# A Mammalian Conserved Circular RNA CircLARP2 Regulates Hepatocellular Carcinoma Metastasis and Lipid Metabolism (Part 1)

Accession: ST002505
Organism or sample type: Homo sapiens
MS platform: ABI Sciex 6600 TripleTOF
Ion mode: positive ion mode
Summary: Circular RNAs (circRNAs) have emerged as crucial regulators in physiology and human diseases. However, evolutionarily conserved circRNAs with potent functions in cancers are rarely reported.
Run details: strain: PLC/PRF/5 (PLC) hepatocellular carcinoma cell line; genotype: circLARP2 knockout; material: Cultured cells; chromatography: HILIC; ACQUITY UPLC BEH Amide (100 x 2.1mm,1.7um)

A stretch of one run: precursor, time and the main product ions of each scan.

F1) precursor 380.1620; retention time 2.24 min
Vs (> 50 %) at m/z 46.065, 160.042, 176.075, 203.992.
S (20–50 %) at m/z 89.059, 133.083, 204.010.

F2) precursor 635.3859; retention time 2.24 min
Vs (> 50 %) at m/z 133.091, 184.074.
S (20–50 %) at m/z 87.047, 89.056, 177.106.

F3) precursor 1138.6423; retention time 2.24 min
Vs (> 50 %) at m/z 1138.647.
M (5–20 %) at m/z 635.343, 652.408, 782.541.

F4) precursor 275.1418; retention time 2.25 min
Vs (> 50 %) at m/z 114.127, 172.134.
S (20–50 %) at m/z 88.074, 116.012, 116.046.

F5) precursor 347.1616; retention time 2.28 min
Vs (> 50 %) at m/z 212.118, 244.143.
S (20–50 %) at m/z 67.050, 79.050, 97.009, 109.089, 137.091, 154.121, 186.149, 195.078, 205.980, 240.100, 347.158.

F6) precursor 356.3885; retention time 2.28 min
Vs (> 50 %) at m/z 188.098.
S (20–50 %) at m/z 69.066, 89.060, 262.022, 313.107, 313.149, 314.134, 338.372.

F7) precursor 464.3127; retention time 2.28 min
Vs (> 50 %) at m/z 343.010.
S (20–50 %) at m/z 292.294, 379.058, 446.285.

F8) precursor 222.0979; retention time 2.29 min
Vs (> 50 %) at m/z 165.071.
S (20–50 %) at m/z 87.045, 98.973, 120.040, 166.067.
M (5–20 %) at m/z 81.068, 123.039, 149.047, 159.055.

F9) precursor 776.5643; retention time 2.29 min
Vs (> 50 %) at m/z 184.080, 385.283, 776.567.
S (20–50 %) at m/z 385.258, 390.266, 635.527.
M (5–20 %) at m/z 386.251, 386.284, 387.285, 387.301, 392.284, 392.323, 758.569, 758.596.

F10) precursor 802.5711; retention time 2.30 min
Vs (> 50 %) at m/z 184.070, 802.566.
S (20–50 %) at m/z 743.499, 788.496, 788.535, 788.575, 788.638.
M (5–20 %) at m/z 385.274, 413.307, 619.447, 729.469, 743.415, 743.518, 784.598.

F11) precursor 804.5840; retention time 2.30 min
Vs (> 50 %) at m/z 184.076.
M (5–20 %) at m/z 550.336, 621.467, 745.489, 802.554.

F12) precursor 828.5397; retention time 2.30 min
Vs (> 50 %) at m/z 769.459, 769.486.
S (20–50 %) at m/z 645.488, 804.570.
M (5–20 %) at m/z 86.093, 146.983, 184.072, 645.506, 645.527, 769.553, 804.482, 804.518, 804.610, 811.476.

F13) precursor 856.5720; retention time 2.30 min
Vs (> 50 %) at m/z 856.571.
M (5–20 %) at m/z 184.084, 797.483.
W (≤ 5 %) at m/z 184.066, 673.479, 673.519, 755.560, 769.447, 769.498, 797.411, 797.435, 828.525, 828.550, 828.590.

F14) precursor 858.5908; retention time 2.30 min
Vs (> 50 %) at m/z 858.579.
M (5–20 %) at m/z 184.066, 799.452, 799.496, 855.954, 856.550.
W (≤ 5 %) at m/z 798.499, 799.587, 856.534, 856.608, 856.645.

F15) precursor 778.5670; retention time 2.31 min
Vs (> 50 %) at m/z 184.080, 778.564.
M (5–20 %) at m/z 361.285, 385.299, 387.273, 387.290, 390.263, 390.280, 391.282, 392.273, 392.289, 413.333, 637.587, 758.576.

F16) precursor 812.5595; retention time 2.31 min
Vs (> 50 %) at m/z 812.565.
S (20–50 %) at m/z 184.074, 753.468, 792.585.
M (5–20 %) at m/z 753.518.
W (≤ 5 %) at m/z 86.096, 185.071, 627.539, 629.469, 629.487, 753.406.

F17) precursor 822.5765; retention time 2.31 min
Vs (> 50 %) at m/z 184.066.
S (20–50 %) at m/z 812.593.
M (5–20 %) at m/z 185.074, 185.086, 763.410, 763.472, 804.598, 812.505, 812.537, 812.669.
W (≤ 5 %) at m/z 186.074, 262.042, 753.491, 763.514.

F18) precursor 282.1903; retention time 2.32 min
Vs (> 50 %) at m/z 150.071.
M (5–20 %) at m/z 89.064.
W (≤ 5 %) at m/z 136.054, 239.062.

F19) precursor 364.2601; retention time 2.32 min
Vs (> 50 %) at m/z 266.293.
M (5–20 %) at m/z 58.062, 89.061, 91.054.

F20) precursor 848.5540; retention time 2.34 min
Vs (> 50 %) at m/z 184.065, 834.597, 834.641.
S (20–50 %) at m/z 789.440, 790.586, 834.552.
M (5–20 %) at m/z 86.090, 421.954, 789.476, 789.535, 833.610.

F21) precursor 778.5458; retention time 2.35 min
Vs (> 50 %) at m/z 184.072, 778.545.
M (5–20 %) at m/z 387.285, 388.289, 390.272, 392.301, 637.520, 719.500, 770.532, 770.587, 770.610.

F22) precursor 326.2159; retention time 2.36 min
Vs (> 50 %) at m/z 45.034, 87.048, 89.063.
S (20–50 %) at m/z 252.089.

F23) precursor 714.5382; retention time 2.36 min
Vs (> 50 %) at m/z 184.069.
M (5–20 %) at m/z 474.283, 573.463, 573.489, 655.358, 655.427, 712.352.

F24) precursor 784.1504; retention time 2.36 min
Vs (> 50 %) at m/z 184.070.

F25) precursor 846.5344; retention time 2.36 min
Vs (> 50 %) at m/z 184.069, 788.615, 812.598.
S (20–50 %) at m/z 786.450, 787.424, 787.452, 787.503, 788.548, 812.546, 812.683, 844.046.

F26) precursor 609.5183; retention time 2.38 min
Vs (> 50 %) at m/z 81.067, 95.085, 279.277.
S (20–50 %) at m/z 71.083, 79.049, 83.082, 97.100, 107.083, 109.101, 184.070, 591.515, 592.383.

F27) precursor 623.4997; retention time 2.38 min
Vs (> 50 %) at m/z 623.498.
S (20–50 %) at m/z 184.072.
M (5–20 %) at m/z 67.050, 93.069, 109.098, 131.088, 239.238, 339.267, 339.290.

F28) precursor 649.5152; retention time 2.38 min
Vs (> 50 %) at m/z 649.508.
M (5–20 %) at m/z 79.054, 81.065, 93.065, 95.087, 105.070, 109.099, 111.076, 119.087, 129.056, 131.085, 133.092, 184.072, 647.514.

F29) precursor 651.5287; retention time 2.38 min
Vs (> 50 %) at m/z 184.070, 651.529.
S (20–50 %) at m/z 185.075.
M (5–20 %) at m/z 81.073, 93.073, 95.087, 121.103, 123.074, 133.097, 145.090, 161.130, 185.059, 649.493, 649.533.

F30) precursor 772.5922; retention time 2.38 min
Vs (> 50 %) at m/z 184.074, 772.597.

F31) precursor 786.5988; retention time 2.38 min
Vs (> 50 %) at m/z 184.072, 786.600.

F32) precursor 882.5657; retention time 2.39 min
Vs (> 50 %) at m/z 184.076, 882.574.
S (20–50 %) at m/z 564.309.
M (5–20 %) at m/z 184.029, 222.083, 341.115, 425.216, 452.221, 536.318, 610.378, 695.405, 708.439, 724.431, 724.458.

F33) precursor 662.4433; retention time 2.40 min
Vs (> 50 %) at m/z 184.080.
S (20–50 %) at m/z 651.547.
M (5–20 %) at m/z 185.075.

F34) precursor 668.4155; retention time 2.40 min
Vs (> 50 %) at m/z 184.072, 668.413.
M (5–20 %) at m/z 184.086.

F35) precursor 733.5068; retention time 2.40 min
Vs (> 50 %) at m/z 184.074.
M (5–20 %) at m/z 185.077.

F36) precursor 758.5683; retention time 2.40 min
Vs (> 50 %) at m/z 184.074, 758.561.

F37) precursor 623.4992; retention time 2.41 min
Vs (> 50 %) at m/z 109.101, 185.075, 339.278.
S (20–50 %) at m/z 67.050, 71.085, 81.078, 97.102, 117.066, 131.087, 159.107, 184.063, 184.070.

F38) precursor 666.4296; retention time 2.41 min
Vs (> 50 %) at m/z 184.072.
M (5–20 %) at m/z 177.110.

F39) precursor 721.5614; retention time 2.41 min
Vs (> 50 %) at m/z 184.076.
S (20–50 %) at m/z 185.069.
M (5–20 %) at m/z 86.094, 186.080, 198.087, 597.439, 597.473, 597.494, 597.525, 690.514, 690.548, 690.592.

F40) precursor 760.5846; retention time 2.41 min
Vs (> 50 %) at m/z 184.072, 760.583.

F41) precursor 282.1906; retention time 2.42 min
Vs (> 50 %) at m/z 45.033, 89.063.
S (20–50 %) at m/z 150.071.
M (5–20 %) at m/z 87.048, 133.081, 177.114.

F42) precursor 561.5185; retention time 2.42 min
Vs (> 50 %) at m/z 279.265.

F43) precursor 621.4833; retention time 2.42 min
Vs (> 50 %) at m/z 184.067.

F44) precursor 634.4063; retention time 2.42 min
Vs (> 50 %) at m/z 184.067.
S (20–50 %) at m/z 493.375.

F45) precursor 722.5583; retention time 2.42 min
Vs (> 50 %) at m/z 184.074, 359.264, 722.549.
S (20–50 %) at m/z 185.073, 364.254.
M (5–20 %) at m/z 131.083, 185.082, 186.070, 187.078, 267.197, 337.264, 364.243, 581.486, 598.466.

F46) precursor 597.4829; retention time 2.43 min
Vs (> 50 %) at m/z 222.961, 224.973, 225.176, 229.198, 597.483.
S (20–50 %) at m/z 95.088, 184.069, 201.184, 223.164, 223.874, 224.779, 224.807, 227.745, 229.032.

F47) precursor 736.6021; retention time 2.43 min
Vs (> 50 %) at m/z 732.544.
M (5–20 %) at m/z 184.072.

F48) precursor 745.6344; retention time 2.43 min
Vs (> 50 %) at m/z 184.071.
S (20–50 %) at m/z 604.532.
M (5–20 %) at m/z 185.071.

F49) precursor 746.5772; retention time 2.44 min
Vs (> 50 %) at m/z 184.072, 746.576.

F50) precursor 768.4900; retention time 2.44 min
Vs (> 50 %) at m/z 184.074, 627.533.
S (20–50 %) at m/z 709.501, 754.522.
M (5–20 %) at m/z 86.097, 146.985, 341.294, 585.481.
W (≤ 5 %) at m/z 563.495, 625.531, 695.449, 766.178.

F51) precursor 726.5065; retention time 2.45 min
Vs (> 50 %) at m/z 726.513.
S (20–50 %) at m/z 667.429.
M (5–20 %) at m/z 146.989, 184.069, 337.264, 362.282, 363.270, 363.286, 364.254, 543.426, 585.495, 585.515, 667.454, 667.501.

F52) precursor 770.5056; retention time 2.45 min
Vs (> 50 %) at m/z 184.071, 711.456.
S (20–50 %) at m/z 629.541.
M (5–20 %) at m/z 86.100, 162.953.
W (≤ 5 %) at m/z 711.516.

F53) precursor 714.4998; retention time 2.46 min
Vs (> 50 %) at m/z 184.071, 573.490.
S (20–50 %) at m/z 655.489.
M (5–20 %) at m/z 325.260, 325.283, 337.272, 351.289, 364.254, 390.258, 531.416, 531.448.
W (≤ 5 %) at m/z 146.982, 311.242, 325.295.

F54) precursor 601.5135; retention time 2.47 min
Vs (> 50 %) at m/z 601.513.
M (5–20 %) at m/z 95.084, 111.118, 177.105, 263.240, 265.253, 313.269, 339.299.
W (≤ 5 %) at m/z 69.072, 81.067, 83.084, 109.097, 123.108, 137.130.

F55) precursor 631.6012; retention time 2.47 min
Vs (> 50 %) at m/z 603.534.
S (20–50 %) at m/z 603.548.

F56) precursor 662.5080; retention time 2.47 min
Vs (> 50 %) at m/z 184.080.

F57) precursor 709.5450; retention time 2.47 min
Vs (> 50 %) at m/z 184.069, 704.521, 709.535.
S (20–50 %) at m/z 185.075, 186.072, 704.476.
M (5–20 %) at m/z 185.092, 186.064, 187.080.

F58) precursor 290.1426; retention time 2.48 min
Vs (> 50 %) at m/z 151.054, 186.151.

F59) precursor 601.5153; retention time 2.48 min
Vs (> 50 %) at m/z 601.519.
M (5–20 %) at m/z 121.105, 265.243, 265.269, 313.263.
W (≤ 5 %) at m/z 67.055, 71.082, 83.086, 85.102, 95.081, 97.098, 107.085, 109.095, 111.116.

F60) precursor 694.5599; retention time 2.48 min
Vs (> 50 %) at m/z 184.072.
S (20–50 %) at m/z 185.078.
M (5–20 %) at m/z 185.059, 185.071, 186.061, 553.506.

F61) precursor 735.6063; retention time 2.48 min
Vs (> 50 %) at m/z 184.072.
S (20–50 %) at m/z 185.071.
M (5–20 %) at m/z 186.084, 728.514.

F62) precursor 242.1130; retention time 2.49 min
Vs (> 50 %) at m/z 97.099, 100.957.

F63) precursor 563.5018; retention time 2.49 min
Vs (> 50 %) at m/z 109.095, 135.118, 549.467.

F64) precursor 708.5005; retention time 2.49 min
Vs (> 50 %) at m/z 184.072.
S (20–50 %) at m/z 185.073.
M (5–20 %) at m/z 186.074, 692.528.
W (≤ 5 %) at m/z 692.602.

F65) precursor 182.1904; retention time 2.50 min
Vs (> 50 %) at m/z 55.052, 83.085, 91.059, 119.054, 136.079.
S (20–50 %) at m/z 45.032, 55.056, 95.051, 95.060, 123.042.

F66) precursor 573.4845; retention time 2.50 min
Vs (> 50 %) at m/z 184.066.
S (20–50 %) at m/z 81.070, 109.099, 121.102, 123.117, 184.074.

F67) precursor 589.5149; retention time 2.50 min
Vs (> 50 %) at m/z 251.237.
S (20–50 %) at m/z 71.085, 95.084, 530.213.

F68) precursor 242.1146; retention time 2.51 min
Vs (> 50 %) at m/z 100.960, 110.077.

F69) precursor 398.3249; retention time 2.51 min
Vs (> 50 %) at m/z 85.026, 182.027, 198.047, 198.063, 398.321.
S (20–50 %) at m/z 60.077.

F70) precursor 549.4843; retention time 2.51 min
Vs (> 50 %) at m/z 69.071, 71.086, 81.068, 81.077, 85.096, 95.082, 97.102, 111.116, 121.095, 123.116, 151.149, 184.072, 219.206, 237.212.

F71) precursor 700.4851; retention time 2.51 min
Vs (> 50 %) at m/z 700.479.
S (20–50 %) at m/z 641.421.
M (5–20 %) at m/z 86.096, 146.975, 184.076, 311.239, 311.267, 337.269, 337.292, 364.264, 390.274, 517.430, 549.479, 549.499.

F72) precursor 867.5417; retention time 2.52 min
Vs (> 50 %) at m/z 782.573, 867.533.
M (5–20 %) at m/z 184.061, 723.478, 782.482, 782.624.

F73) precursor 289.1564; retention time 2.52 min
Vs (> 50 %) at m/z 186.128.
S (20–50 %) at m/z 58.991, 85.015, 88.074, 99.026, 116.019, 130.048, 186.145.

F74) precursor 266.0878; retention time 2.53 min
Vs (> 50 %) at m/z 136.058.
S (20–50 %) at m/z 101.059, 103.033, 164.063.

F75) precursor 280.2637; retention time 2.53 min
Vs (> 50 %) at m/z 149.025, 150.030.
S (20–50 %) at m/z 278.238.

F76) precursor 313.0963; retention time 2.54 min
Vs (> 50 %) at m/z 136.064.
S (20–50 %) at m/z 267.128.

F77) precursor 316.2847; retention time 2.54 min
Vs (> 50 %) at m/z 250.247, 256.107.
S (20–50 %) at m/z 60.038, 81.067, 87.040, 243.085, 262.258, 271.137, 272.103, 280.243, 299.108.

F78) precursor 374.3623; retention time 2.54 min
Vs (> 50 %) at m/z 132.101.
S (20–50 %) at m/z 115.040, 150.119.

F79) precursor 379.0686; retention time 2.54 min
Vs (> 50 %) at m/z 204.006.
S (20–50 %) at m/z 89.057.
M (5–20 %) at m/z 88.016, 116.054, 220.012, 238.023, 317.083.

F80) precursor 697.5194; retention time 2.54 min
Vs (> 50 %) at m/z 638.421, 638.446, 638.485, 697.511.
S (20–50 %) at m/z 573.466, 680.393.

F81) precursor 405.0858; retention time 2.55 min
Vs (> 50 %) at m/z 311.120.

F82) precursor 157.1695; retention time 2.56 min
Vs (> 50 %) at m/z 55.051, 130.065.
S (20–50 %) at m/z 57.067, 130.078, 157.168.

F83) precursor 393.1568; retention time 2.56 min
Vs (> 50 %) at m/z 59.061.
M (5–20 %) at m/z 45.031.
W (≤ 5 %) at m/z 42.032, 215.089, 295.307.

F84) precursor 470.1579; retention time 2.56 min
Vs (> 50 %) at m/z 136.059.
M (5–20 %) at m/z 119.034.

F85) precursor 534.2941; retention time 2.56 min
Vs (> 50 %) at m/z 104.110, 534.289.
S (20–50 %) at m/z 104.099, 315.101, 475.199, 475.241.

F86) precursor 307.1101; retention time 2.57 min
Vs (> 50 %) at m/z 189.067.
S (20–50 %) at m/z 69.046, 87.027, 91.058, 126.049, 143.058.
M (5–20 %) at m/z 74.001, 160.037.

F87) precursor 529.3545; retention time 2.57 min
Vs (> 50 %) at m/z 122.069.
S (20–50 %) at m/z 408.286.
M (5–20 %) at m/z 408.309.

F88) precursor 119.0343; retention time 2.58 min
Vs (> 50 %) at m/z 43.017, 60.045.

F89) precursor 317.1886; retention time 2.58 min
Vs (> 50 %) at m/z 116.015.
S (20–50 %) at m/z 99.024, 116.048, 214.147, 273.084, 281.258.

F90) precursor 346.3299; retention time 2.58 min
Vs (> 50 %) at m/z 150.102.
S (20–50 %) at m/z 57.033, 182.084, 214.071, 302.293.

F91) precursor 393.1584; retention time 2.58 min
Vs (> 50 %) at m/z 59.061.
W (≤ 5 %) at m/z 42.031, 73.025, 393.164.
